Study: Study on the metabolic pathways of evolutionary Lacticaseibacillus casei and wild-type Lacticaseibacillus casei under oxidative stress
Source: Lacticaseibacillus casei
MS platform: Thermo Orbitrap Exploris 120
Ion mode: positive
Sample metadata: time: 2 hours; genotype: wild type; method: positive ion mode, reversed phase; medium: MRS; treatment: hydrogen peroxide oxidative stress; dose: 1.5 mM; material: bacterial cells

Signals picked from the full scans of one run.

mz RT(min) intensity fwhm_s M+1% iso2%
562.4288 7.24 1.1e7 4 33 7
665.5326 7.24 2.7e6 11 - -
523.3606 7.25 7.1e6 3 32 6
479.3345 7.25 6.8e6 3 28 7
518.4052 7.25 4.4e6 3 32 -
539.5228 7.25 2.9e6 10 - -
224.1280 7.25 8.1e6 11 - -
435.3081 7.25 4.7e6 3 34 -
474.3791 7.25 3.5e6 3 39 -
797.5014 7.25 2.0e6 5 58 -
628.4415 7.26 2.5e6 3 39 -
538.5194 7.27 7.2e6 10 - -
786.5948 7.27 8.7e6 6 45 13
792.5493 7.27 4.0e6 6 42 -
791.5495 7.27 4.0e6 5 - -
589.3714 7.27 3.1e6 3 - -
317.2328 7.27 2.1e6 5 - -
91.5046 7.28 1.4e7 3 - -
501.3190 7.29 6.2e6 3 31 -
545.3452 7.29 5.1e6 3 - -
540.3897 7.29 4.0e6 3 35 -
584.4158 7.29 3.3e6 4 - -
457.2927 7.30 4.2e6 3 - -
884.6313 7.30 2.0e6 4 54 -
100.5099 7.30 7.1e6 2 - -
496.3636 7.30 4.2e6 3 33 -
112.5198 7.31 9.7e6 2 - -
452.3373 7.31 3.0e6 3 - -
94.0451 7.31 7.5e6 1 - -
223.9883 7.32 7.5e6 8 - -
325.9375 7.32 2.1e6 7 - -
113.5180 7.32 2.0e6 2 - -
619.4224 7.32 2.0e6 3 78 -
89.0083 7.32 6.9e6 1 - -
81.5206 7.32 6.0e6 1 - -
357.7340 7.32 2.3e6 5 55 -
345.7339 7.33 2.7e6 5 59 -
73.5318 7.33 7.0e6 2 - -
742.5695 7.33 3.0e6 5 52 -
94.0451 7.34 1.3e7 3 - -
286.9063 7.34 5.6e6 7 - -
337.2207 7.34 4.6e6 4 50 -
285.9103 7.34 2.7e6 6 - -
325.2205 7.34 2.3e6 4 36 -
284.9109 7.34 1.4e7 7 - -
92.5034 7.34 1.2e7 4 - -
144.9568 7.34 2.8e6 4 - -
95.0438 7.34 2.2e6 3 - -
358.7429 7.34 2.2e6 4 49 -
82.5371 7.34 2.0e6 4 - -
114.0165 7.35 1.5e7 4 - -
91.0086 7.35 1.4e7 4 - -
143.9590 7.35 1.4e7 4 4 40
132.0352 7.35 1.0e7 4 - -
100.0111 7.35 8.1e6 3 - -
82.0222 7.35 7.8e6 1 - -
188.9786 7.35 7.6e6 4 - -
133.5300 7.35 6.2e6 4 - -
113.5184 7.35 5.6e6 3 - -
92.0064 7.35 5.2e6 4 - -
92.0048 7.35 4.4e6 3 - -
142.9912 7.35 4.1e6 4 16 17
101.5087 7.35 4.1e6 4 - -
78.9989 7.35 2.7e6 4 - -
132.0321 7.35 2.3e6 4 - -
115.9641 7.35 2.2e6 4 - -
181.0145 7.35 2.0e6 4 - -
120.0255 7.35 1.9e6 4 - -
185.9834 7.35 1.2e7 3 - -
140.9958 7.35 9.9e6 4 - -
226.0121 7.35 9.7e6 3 - -
156.9907 7.35 9.0e6 4 6 -
133.0331 7.35 3.9e6 4 - -
332.9162 7.35 3.7e6 3 - -
228.0075 7.35 3.6e6 3 - -
157.9885 7.35 3.3e6 4 - -
93.5033 7.35 3.0e6 5 - -
208.0151 7.35 2.8e6 4 - -
119.5280 7.35 2.8e6 3 - -
334.9116 7.35 2.7e6 3 - -
211.0105 7.35 2.7e6 4 - -
176.9528 7.35 2.2e6 6 - -
190.9783 7.35 2.2e6 4 - -
243.8842 7.35 2.2e6 6 - -
112.5173 7.35 5.9e6 4 - -
181.9883 7.35 4.9e6 3 - -
184.0015 7.35 3.9e6 4 - -
70.9914 7.35 3.4e6 4 - -
98.0135 7.35 3.3e6 2 - -
291.8898 7.35 2.7e6 3 - -
140.9618 7.35 2.0e6 3 - -
134.5298 7.35 2.0e6 3 - -
293.8852 7.36 2.1e6 3 - -
143.9809 7.36 2.1e6 4 - -
328.2343 7.36 2.0e6 3 41 -
82.0223 7.36 1.1e7 3 - -
82.0191 7.36 2.6e6 2 - -
110.0232 7.36 2.0e6 3 - -
125.9863 7.37 1.4e7 3 5 -
83.5170 7.37 4.6e6 2 - -
100.0139 7.37 4.1e6 4 - -
70.0126 7.37 4.1e6 4 - -
102.5324 7.37 3.7e6 3 - -
158.9861 7.37 3.4e6 5 - -
123.0488 7.37 2.8e6 3 - -
110.5415 7.37 2.1e6 4 - -
104.0303 7.37 3.9e6 4 - -
130.5217 7.38 6.6e6 4 - -
112.0233 7.38 3.6e6 1 - -
91.0275 7.38 2.3e6 3 - -
195.9935 7.38 5.1e6 5 - -
174.9567 7.38 4.1e6 6 - -
110.0084 7.38 3.0e6 4 - -
89.0083 7.39 1.4e7 2 - -
266.9381 7.39 3.9e6 6 11 -
119.0137 7.39 3.3e6 4 - -
201.9757 7.39 3.7e6 4 - -
112.0231 7.39 2.0e6 1 - -
149.9880 7.40 1.9e6 5 - -
89.5068 7.41 9.2e6 3 - -
116.5242 7.41 3.0e6 4 - -
91.5047 7.42 1.5e7 3 - -
90.5259 7.43 8.4e6 4 - -
89.5068 7.43 1.1e7 3 - -
89.0084 7.44 5.1e6 3 - -
91.5047 7.46 5.4e6 4 - -
282.9101 7.47 2.2e6 7 - -
83.0604 7.48 2.1e6 4 - -
90.5070 7.48 1.4e7 3 - -
90.5259 7.48 5.2e6 1 - -
89.0084 7.49 3.0e6 6 - -
100.0757 7.50 1.4e7 2 - -
89.5068 7.51 1.2e7 5 - -
98.5121 7.52 2.7e6 8 - -
90.5259 7.53 3.7e6 1 - -
91.5047 7.54 3.6e6 4 - -
100.0757 7.55 1.4e7 3 - -
98.5120 7.56 2.8e6 3 - -
91.5047 7.58 2.8e6 1 - -
102.0339 7.58 9.0e6 6 - -
112.0179 7.58 1.2e7 12 - -
81.5206 7.58 1.0e7 6 - -
83.0604 7.58 2.2e6 4 - -
91.5047 7.59 3.3e6 2 - -
90.5070 7.60 7.1e6 3 - -
89.0083 7.60 2.3e6 11 - -
90.5259 7.64 2.0e6 2 - -
100.0757 7.66 1.4e7 6 - -
83.0604 7.67 2.3e6 5 - -
100.0757 7.70 1.4e7 6 - -
83.0604 7.74 2.2e6 4 - -
98.5120 7.76 3.9e6 12 - -
130.9665 7.77 2.4e6 9 - -
81.5207 7.78 3.6e6 1 - -
102.0339 7.79 2.5e6 3 - -
83.0604 7.79 2.1e6 3 - -
89.5068 7.81 1.4e7 2 - -
91.5047 7.81 1.9e6 4 - -
98.5121 7.86 5.0e6 6 - -
81.5206 7.88 2.7e6 2 - -
83.0604 7.88 2.0e6 3 - -
98.5120 7.95 6.2e6 4 - -
98.5120 7.97 6.7e6 2 - -
